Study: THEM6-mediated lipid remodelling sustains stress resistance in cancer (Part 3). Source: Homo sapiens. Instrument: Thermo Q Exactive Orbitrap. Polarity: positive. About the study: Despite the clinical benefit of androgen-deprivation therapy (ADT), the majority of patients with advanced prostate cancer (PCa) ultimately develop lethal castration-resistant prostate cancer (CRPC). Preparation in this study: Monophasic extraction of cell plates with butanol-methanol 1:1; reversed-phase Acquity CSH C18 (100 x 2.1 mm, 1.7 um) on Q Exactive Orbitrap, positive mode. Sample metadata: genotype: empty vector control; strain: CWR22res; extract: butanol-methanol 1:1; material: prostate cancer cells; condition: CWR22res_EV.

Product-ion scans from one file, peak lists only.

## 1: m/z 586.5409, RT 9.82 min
30-100%: [60.0522	66.9247	161.8567	231.8779	287.3039	374.9830]

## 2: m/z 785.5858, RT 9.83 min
30-100%: [184.0728]
0-5%: [146.9813]

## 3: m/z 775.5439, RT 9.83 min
30-100%: [184.0728]
5-30%: [185.0772	186.0781]
0-5%: [82.0004	138.9914	213.0704	230.0148	273.9380	649.6367	736.2921	763.2307]

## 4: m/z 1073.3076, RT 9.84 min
30-100%: [178.1202	309.1447	355.0686	852.5558]

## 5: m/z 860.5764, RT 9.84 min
30-100%: [184.0727]
5-30%: [762.5928	808.2462]
0-5%: [86.1231	91.8626	209.1107	216.1410	329.0596	330.7811	663.3256	691.5606]

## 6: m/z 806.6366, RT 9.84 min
30-100%: [184.0728]
5-30%: [70.0639	105.0709	153.0289	575.2322	722.2269	762.5911]
0-5%: [58.8882]

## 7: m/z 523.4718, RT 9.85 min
30-100%: [88.9105	183.8569	466.0092	523.4680]
5-30%: [60.0929]

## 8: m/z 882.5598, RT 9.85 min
30-100%: [146.9816	725.5097	784.5749	866.8273]
5-30%: [93.0976	501.2665	601.5151	641.8874	715.9065]

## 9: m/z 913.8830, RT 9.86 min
30-100%: [82.9757	148.0989	219.9918	250.8476	341.3499	460.5016	477.0381	627.5754	647.0229	756.8922	843.9256	864.6350]

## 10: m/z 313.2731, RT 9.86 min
30-100%: [91.2933	313.2726]
5-30%: [83.3742	107.3412	108.7362	114.3172	118.1616	136.2204]

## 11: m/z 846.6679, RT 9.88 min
30-100%: [184.0723]
5-30%: [125.1063	130.0594	341.9543	345.7570	439.0526	788.6075]

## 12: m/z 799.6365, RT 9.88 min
30-100%: [184.0726]
5-30%: [185.0762	799.6323]
0-5%: [130.9219	146.9812	627.5243	787.7094	788.6111]

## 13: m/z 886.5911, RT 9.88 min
30-100%: [184.0727]
5-30%: [788.6160]
0-5%: [77.0857	113.0478	140.8608	847.8496]

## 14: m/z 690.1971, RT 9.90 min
30-100%: [327.2883]
5-30%: [227.1833	311.2159	363.0249	364.2587	405.1239	432.0825	433.0817]

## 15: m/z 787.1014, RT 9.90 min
30-100%: [184.0728]
5-30%: [86.0958	146.9810	185.0764]
0-5%: [731.6319]

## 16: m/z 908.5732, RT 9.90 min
30-100%: [810.5945]
5-30%: [146.9816	627.5324	751.5206	778.4153]

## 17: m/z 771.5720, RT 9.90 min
30-100%: [184.0726	630.5504]
5-30%: [144.0338	553.2038]

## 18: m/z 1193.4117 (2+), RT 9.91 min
30-100%: [184.0731	788.6183	789.6195	810.6029	811.6046]
5-30%: [201.2953	207.5052	243.9763	247.4493	299.4921	507.1204	627.5327	1249.2920]

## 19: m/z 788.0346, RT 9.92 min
30-100%: [184.0727]

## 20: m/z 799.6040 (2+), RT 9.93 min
30-100%: [184.0728	810.5964	811.5996]
5-30%: [146.9812	185.0759	627.5294	628.5319	751.5215	752.5233	788.6141	789.6193]
0-5%: [790.6223	812.6005]

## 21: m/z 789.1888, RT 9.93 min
30-100%: [184.0727]
5-30%: [185.0763]

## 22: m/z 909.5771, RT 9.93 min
30-100%: [752.5214	811.6022]
5-30%: [112.9920	146.9812	161.0807	184.0727	344.7805	628.5254	774.8439	812.1431	817.2883	826.9424]

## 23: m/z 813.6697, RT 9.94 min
30-100%: [184.0727]
5-30%: [185.0765	186.0773]
0-5%: [146.9811]

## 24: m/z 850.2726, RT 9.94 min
30-100%: [355.0687	356.0685	357.0648	519.1357	548.0516	589.8926	593.1332	781.1013]
5-30%: [112.0008	115.9065	130.8549	168.9691	182.8136	266.7892	270.9999	751.2784]

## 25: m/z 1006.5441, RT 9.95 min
30-100%: [810.5956]
5-30%: [150.9004	184.0732	258.8852	282.0349	311.2940	404.7492	435.0841	751.5146	793.9929]

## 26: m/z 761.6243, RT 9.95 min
30-100%: [184.0727]
5-30%: [185.0761]

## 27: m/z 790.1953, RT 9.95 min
30-100%: [184.0727]
5-30%: [185.0763	186.0770]

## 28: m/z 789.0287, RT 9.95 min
30-100%: [184.0727]
5-30%: [185.0763]

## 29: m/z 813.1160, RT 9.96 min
30-100%: [184.0728]
5-30%: [185.0763]
0-5%: [86.0963	146.9812]

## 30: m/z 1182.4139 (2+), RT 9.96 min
30-100%: [184.0727	788.6154	1576.2223]
5-30%: [789.6217	1102.4177	1114.7819	1577.2184	1776.1124	2098.7710]
0-5%: [224.2841	244.4184	265.9281	412.5394	484.5386	665.0608]

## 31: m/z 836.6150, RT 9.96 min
30-100%: [146.9815	184.0728	419.3304	653.5465	777.5325	807.8824	836.6055]
5-30%: [168.0247	169.1668	447.2853	485.5338]

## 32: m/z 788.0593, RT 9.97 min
30-100%: [184.0728]

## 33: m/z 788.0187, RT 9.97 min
30-100%: [184.0727]

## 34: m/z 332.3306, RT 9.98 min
30-100%: [332.3298]
5-30%: [91.2922	115.8098	144.7249	149.0598	192.4314	231.4675	281.1800]
0-5%: [53.3445	54.4110	81.7482	82.1311	91.5516	97.8375]

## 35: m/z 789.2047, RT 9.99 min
30-100%: [184.0727]
5-30%: [185.0762]

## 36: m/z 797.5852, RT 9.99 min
30-100%: [184.0728]
5-30%: [185.0759	656.5676	788.6069	789.6116]

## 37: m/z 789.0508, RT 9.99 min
30-100%: [184.0727]
0-5%: [185.0762]

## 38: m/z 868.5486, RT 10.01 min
30-100%: [629.5461]
5-30%: [78.8768	123.9988	269.8275	326.8572	341.3070	430.9078]

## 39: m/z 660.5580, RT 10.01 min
30-100%: [79.9816	83.8998	169.8937	196.9259	252.1683	253.8634	284.1656	299.0208	313.2732	339.2885	408.0899]

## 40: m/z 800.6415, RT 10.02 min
30-100%: [184.0727]
5-30%: [185.0766	800.6413]
0-5%: [186.0776]
